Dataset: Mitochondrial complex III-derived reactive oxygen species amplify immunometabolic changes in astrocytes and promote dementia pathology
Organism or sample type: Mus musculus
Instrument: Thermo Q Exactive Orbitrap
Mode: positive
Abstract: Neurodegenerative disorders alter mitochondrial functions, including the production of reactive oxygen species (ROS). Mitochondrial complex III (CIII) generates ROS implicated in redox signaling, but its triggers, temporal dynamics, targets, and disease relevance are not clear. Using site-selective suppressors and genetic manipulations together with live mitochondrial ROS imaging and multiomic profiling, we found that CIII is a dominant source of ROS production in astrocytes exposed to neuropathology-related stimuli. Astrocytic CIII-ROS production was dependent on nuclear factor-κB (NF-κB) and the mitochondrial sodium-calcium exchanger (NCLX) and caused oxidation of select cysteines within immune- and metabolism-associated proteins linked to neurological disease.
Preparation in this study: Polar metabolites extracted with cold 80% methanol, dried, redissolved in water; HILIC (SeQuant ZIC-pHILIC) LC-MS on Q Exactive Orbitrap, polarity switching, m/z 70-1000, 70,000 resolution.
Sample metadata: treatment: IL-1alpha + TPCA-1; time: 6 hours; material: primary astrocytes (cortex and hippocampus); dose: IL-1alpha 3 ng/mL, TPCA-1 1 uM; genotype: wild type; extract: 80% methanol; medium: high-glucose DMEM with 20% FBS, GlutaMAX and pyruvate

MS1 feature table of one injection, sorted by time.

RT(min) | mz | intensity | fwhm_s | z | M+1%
12.48 | 490.891 | 1.0e5 | 17 | - | -
12.48 | 88.039 | 1.0e5 | 21 | - | -
12.48 | 396.860 | 9.2e4 | 28 | - | -
12.48 | 417.926 | 9.2e4 | 22 | - | -
12.48 | 147.026 | 4.8e4 | 11 | - | -
12.48 | 194.048 | 4.5e4 | 12 | - | -
12.48 | 629.839 | 4.1e4 | 34 | - | -
12.48 | 811.728 | 3.8e4 | 29 | - | -
12.48 | 300.083 | 3.8e4 | 12 | - | -
12.48 | 315.048 | 3.7e4 | 13 | - | -
12.48 | 222.957 | 3.4e4 | 17 | - | -
12.50 | 155.010 | 2.6e5 | 28 | - | -
12.50 | 399.903 | 2.5e5 | 24 | - | -
12.50 | 233.058 | 2.5e5 | 17 | - | -
12.50 | 556.792 | 2.0e5 | 24 | - | -
12.50 | 514.836 | 1.3e5 | 32 | - | -
12.50 | 531.863 | 1.1e5 | 38 | - | -
12.50 | 265.025 | 6.8e4 | 30 | - | -
12.50 | 205.154 | 4.6e4 | 19 | - | -
12.50 | 205.118 | 4.5e4 | 12 | - | -
12.50 | 619.802 | 4.3e4 | 25 | - | -
12.50 | 175.006 | 4.0e4 | 13 | - | -
12.50 | 558.787 | 3.5e4 | 26 | - | -
12.50 | 202.122 | 3.5e4 | 309 | - | -
12.52 | 637.825 | 1.0e5 | 24 | - | -
12.52 | 97.028 | 8.3e4 | 21 | - | -
12.52 | 456.839 | 7.7e4 | 45 | - | -
12.52 | 172.037 | 5.9e4 | 22 | - | -
12.52 | 422.881 | 4.9e4 | 34 | - | -
12.52 | 205.004 | 3.9e4 | 42 | - | -
12.54 | 658.740 | 1.8e5 | 30 | - | -
12.54 | 196.036 | 7.0e4 | 24 | - | -
12.54 | 373.321 | 3.8e4 | 336 | - | -
12.56 | 573.819 | 2.4e5 | 29 | - | -
12.56 | 642.781 | 6.4e4 | 33 | - | -
12.58 | 242.641 | 1.7e5 | 17 | 2 | 25
12.58 | 192.025 | 1.2e5 | 6 | - | -
12.58 | 200.031 | 7.3e4 | 15 | - | -
12.60 | 124.039 | 2.1e5 | 423 | - | -
12.60 | 476.826 | 1.4e5 | 27 | - | -
